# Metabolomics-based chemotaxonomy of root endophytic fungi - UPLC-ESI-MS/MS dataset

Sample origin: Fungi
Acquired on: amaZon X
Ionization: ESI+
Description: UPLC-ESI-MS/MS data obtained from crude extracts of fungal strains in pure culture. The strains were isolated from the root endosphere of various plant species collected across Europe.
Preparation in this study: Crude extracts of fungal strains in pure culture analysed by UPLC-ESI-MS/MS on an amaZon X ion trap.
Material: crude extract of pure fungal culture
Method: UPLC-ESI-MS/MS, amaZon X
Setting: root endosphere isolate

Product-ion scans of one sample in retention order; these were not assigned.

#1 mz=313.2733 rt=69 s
strong (>30%): 109.0290 137.0660 139.1333 149.1627 173.0844 175.1677 199.0222 211.1469 236.9745 257.2708 293.1925 296.2733 297.1372
medium (5-30%): 172.1339 188.1469 195.1784 228.1609 265.1467 266.0529 279.1467 282.1157 294.2098

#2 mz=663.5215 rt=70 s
strong (>30%): 495.2646 551.2843 552.2563 607.3403
medium (5-30%): 450.2666 496.2143 564.1470 586.0548 591.2097 608.3109 646.8663
weak (<5%): 516.0250 549.2812 599.9917

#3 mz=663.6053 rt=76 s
strong (>30%): 495.1949 551.3263 552.2969 607.3011 608.2582
medium (5-30%): 260.1467 367.3343 439.8033 495.4140 496.2110 549.3142 552.5682 553.2499 588.2495 606.8763 608.7543 612.5608 618.8943 644.5889 645.2214 645.8793 652.9945

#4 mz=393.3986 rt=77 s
strong (>30%): 249.0263 251.1503 253.2552 268.1494 335.1449 375.1108 376.2404 377.2380
medium (5-30%): 178.0842 199.0753 209.1447 211.0595 213.1154 250.0686 269.1621 291.0223 306.1159 323.1163 336.1795 354.6790 377.4469 390.9283

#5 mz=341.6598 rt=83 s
strong (>30%): 110.9660 163.0842 172.9283 178.2092 181.0524 202.9908 205.2096 218.9627 230.9593 241.9281 255.0219 265.1466 267.2094 271.3356 282.2664 285.0519 285.3317 312.1792 323.3341 325.2718
medium (5-30%): 121.1114 320.6779

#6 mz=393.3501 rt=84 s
strong (>30%): 251.0923 268.1097 335.1114 376.2494
medium (5-30%): 148.9728 171.0785 199.1261 200.0219 201.1779 211.0454 250.1985 267.0422 269.0836 291.1592 296.0285 297.1467 320.3344 352.0221 367.7407 367.9663 374.2412 375.2564

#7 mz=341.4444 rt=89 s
strong (>30%): 209.0459 211.9912 226.1471 248.2115 262.2094 263.0531 294.1409 295.0395 296.8656 308.9907 322.0519 322.9282 323.1880 324.3023
medium (5-30%): 111.0157 148.8968 151.1747 163.1781 215.1782 280.9608 305.7713 314.1159

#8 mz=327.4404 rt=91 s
strong (>30%): 156.9945 199.0525 243.3029 253.0840 282.2101 283.0221 284.0531 285.1168 292.1458 299.9279 307.2292 308.0840 309.0220 310.9904 324.7408
medium (5-30%): 131.8961 158.9592 165.0219 229.9892 290.0848 309.1901 310.1797

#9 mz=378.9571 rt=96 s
strong (>30%): 159.0922 171.0850 201.1672 213.1144 252.2459 253.1253 334.0155
medium (5-30%): 114.9596 131.1610 157.1062 166.0219 183.8970 185.0824 197.0429 207.2093 266.2095 267.0567 295.1749 300.1783 341.0967 348.9908 361.1868

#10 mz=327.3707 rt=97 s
strong (>30%): 109.0001 172.9596 198.9930 200.0530 229.0682 231.0020 253.9689 291.2406 295.0329 308.1404 308.9280 311.1835
medium (5-30%): 123.1231 157.1764 181.0843 189.1465 235.0849 246.2399 246.9897 297.9904 311.7457 322.6828

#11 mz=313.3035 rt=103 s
strong (>30%): 103.1244 123.0809 131.1465 139.9593 173.1273 219.1784 257.2554 258.2407 279.2716 296.3584
medium (5-30%): 137.0417 155.0213 163.0838 201.1469 243.2091 267.1785 270.9283 285.0656 295.9907 297.1468 299.9903 306.9928

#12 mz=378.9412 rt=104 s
strong (>30%): 145.1515 159.0387 170.1468 171.0717 185.0921 199.1990 251.0945 252.2293 253.1158 334.1005 335.1782 339.0359 360.0311
medium (5-30%): 107.1469 195.0468 197.0140 200.0482 255.0818 292.8853 295.1758 306.9282 359.6757

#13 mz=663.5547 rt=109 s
strong (>30%): 551.2256 552.2838 607.2620 608.3262
medium (5-30%): 341.8655 375.9906 495.2576 496.1846 497.1689 549.3823 550.8560 551.4637 578.1159 600.5245 607.4390 609.3409 621.1494 627.6786 638.6788 644.1753 645.3748 646.3654

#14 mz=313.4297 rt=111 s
strong (>30%): 111.1449 219.1156 227.0800 257.3124 279.3342 294.1911 295.3020
medium (5-30%): 109.1199 116.9831 145.0201 155.0843 167.1153 187.1294 213.0845 239.2408 256.1779 267.2090 275.9904 283.9903 285.1611 295.0939 296.0335

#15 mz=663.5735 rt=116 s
strong (>30%): 495.2539 496.1929 551.2618 607.3738 608.2418
medium (5-30%): 280.1156 335.1967 336.1650 337.0529 343.0851 544.1782 549.3997 552.2365 552.4360 553.3890 591.7737 595.7720 600.0144 606.0233 607.7811 629.2407 644.0814

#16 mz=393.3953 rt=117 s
strong (>30%): 268.1211 269.1703 376.2350
medium (5-30%): 171.1429 185.1433 208.9906 211.1155 227.2051 249.0219 250.9818 251.1924 267.1566 290.2720 304.9599 311.1781 322.1949 323.2231 335.1158 335.3204 374.3286 377.3866 379.2090

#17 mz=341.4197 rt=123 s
strong (>30%): 122.9514 137.1780 172.1470 175.1156 215.1777 223.0842 239.7763 239.9496 251.1191 263.0840 265.9258 277.0847 280.9594 282.1470 297.0527 305.2679 309.8773 312.0434 316.9279 321.7561 324.2405 327.2096

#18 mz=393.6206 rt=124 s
strong (>30%): 267.1564 268.1191 269.1729 374.0021 376.2701 377.3420
medium (5-30%): 195.1656 199.1295 211.1944 223.0316 250.1696 251.1216 254.1782 268.9719 281.1342 293.2378 293.9285 335.9039 337.1785 352.1682 370.6524 372.1845

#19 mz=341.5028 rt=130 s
strong (>30%): 125.0533 188.9576 203.0219 209.0845 226.9905 248.1472 252.8346 268.0840 281.2720 282.2156 285.1593 286.2731 312.0842 322.2719 323.0531 325.2106
medium (5-30%): 212.9897 228.1784 256.1460 280.1158 307.0217 328.0218

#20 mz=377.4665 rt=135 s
strong (>30%): 159.9863 167.1469 171.0631 251.1763 252.1936 296.2063 315.0227 352.0544 359.0848 360.8975
medium (5-30%): 123.1312 128.8654 145.1414 155.0057 156.8987 158.9427 195.0223 237.1046 284.1154 292.9929 356.0531 356.6782

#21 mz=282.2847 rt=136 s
strong (>30%): 107.1267 121.0272 219.1470 247.2818 263.2754 265.1486 265.3065
medium (5-30%): 137.0217 151.1739 158.1160 163.1769 179.0218 180.8968 182.9908 185.0678 191.1361 194.8964 195.2130 207.2092 236.0186 236.9276 253.0220

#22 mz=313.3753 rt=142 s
strong (>30%): 135.0845 219.0846 239.2256 267.1466 278.0842 294.3069 295.2755 295.9292 296.8353 297.2416
medium (5-30%): 123.1157 125.0842 195.1758 227.2719 248.9271 269.1779 270.0216 295.0218
weak (<5%): 251.1435

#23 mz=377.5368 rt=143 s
strong (>30%): 155.0443 157.1342 159.1526 203.0078 211.0672 236.9633 250.9343 251.1867 252.0718 253.1688 275.2095 295.2588 313.1510 348.8654 359.1484 359.7116 364.3678
medium (5-30%): 143.0217 171.0012 195.0133 200.0531 312.9285

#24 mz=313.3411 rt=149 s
strong (>30%): 111.1157 123.1542 134.1156 150.9834 156.0218 166.0846 172.1153 194.1777 197.8969 228.1788 239.2001 242.8655 249.3033 277.1472 279.0884 290.8968 292.9928 294.9314 295.2451 296.1476 297.1237 309.6780

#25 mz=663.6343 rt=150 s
strong (>30%): 495.2501 551.2518 552.2216 607.2738
medium (5-30%): 245.9412 285.8661 334.1667 383.3158 496.1170 497.3083 538.4280 552.7813 553.1841 562.8657 602.0693 606.3514 607.4073 608.4117 625.9392 636.7720 647.4335 649.1155

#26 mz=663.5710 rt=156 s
strong (>30%): 495.2147 551.2297 552.2311 607.3240
medium (5-30%): 335.0699 492.4911 496.2882 549.2592 551.5272 551.8160 552.9775 553.2010 559.9189 567.8347 600.9285 607.5319 608.2124 608.5443 618.4552 643.8076 647.1431 654.3660

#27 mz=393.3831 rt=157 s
strong (>30%): 268.1275 376.1732
medium (5-30%): 128.9595 211.0722 213.0835 249.0190 251.1414 266.0862 267.1588 269.1365 269.3347 279.2404 283.0472 309.0833 331.1466 333.8605 336.1509 366.8162 370.4079 370.8242 375.2550 376.3620

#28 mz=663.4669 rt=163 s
strong (>30%): 551.3052 552.2887 607.3333
medium (5-30%): 336.2342 495.1074 550.7335 600.0806 608.2851 643.6716 646.0059 654.3263
weak (<5%): 449.3247 450.1165 542.3347 549.2629 602.1163 621.8657 647.9282

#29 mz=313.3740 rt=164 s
strong (>30%): 103.0833 109.0258 133.1198 165.1428 170.1783 213.1466 219.0237 229.0222 247.1782 253.1781 257.1460 265.2717 266.3027 271.0915 278.0223 283.9626 295.1469 296.0001
medium (5-30%): 153.0219 196.9901 211.1162 294.2719

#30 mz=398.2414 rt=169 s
strong (>30%): 212.0265 253.9580 379.2556 382.1522 393.4601
medium (5-30%): 170.0033 186.9906 263.1003 283.2405 301.1780 308.2406 312.0219 313.2158 317.9908 336.1163 343.1794 351.0413 353.0219 361.1782 363.2091 364.2094 378.1689
